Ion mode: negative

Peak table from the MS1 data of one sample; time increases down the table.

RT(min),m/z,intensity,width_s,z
14.70,160.843,1.6e1,6,-
14.70,164.833,1.2e1,4,-
14.71,136.887,3.4e1,4,-
14.71,714.172,1.0e1,7,-
14.71,925.226,8.1e0,4,-
14.71,451.328,2.6e1,7,-
14.71,486.283,1.2e1,4,-
14.71,159.868,1.0e1,3,-
14.71,140.867,9.2e0,6,-
14.72,112.984,2.0e1,10,-
14.73,200.855,2.1e1,5,-
14.73,572.432,1.1e1,4,-
14.74,697.504,2.3e1,4,-
14.75,888.691,2.2e1,10,-
14.75,197.809,2.0e1,5,-
14.75,101.935,1.7e1,5,-
14.76,176.837,1.3e1,3,-
14.76,263.164,4.1e1,10,-
14.76,114.933,1.5e1,9,-
14.77,902.681,1.5e1,6,-
14.77,184.859,1.0e1,4,-
14.79,199.802,9.3e0,5,-
14.79,155.868,8.5e0,4,-
14.80,485.284,4.9e1,9,-
14.81,162.836,1.6e1,9,-
14.82,200.854,2.4e1,5,-
14.82,101.931,1.9e1,8,-
14.83,113.926,1.8e1,7,-
14.83,118.902,1.6e1,6,-
14.83,234.823,1.5e1,5,-
14.83,264.166,1.2e1,7,-
14.83,144.921,1.1e1,3,-
14.83,159.869,1.1e1,4,-
14.84,451.334,2.7e1,6,-
14.84,492.103,2.1e1,8,-
14.85,180.860,1.9e1,10,-
14.85,479.356,8.1e0,3,-
14.87,199.850,3.5e1,8,-
14.87,293.178,2.9e1,3,-
14.87,176.831,1.6e1,3,-
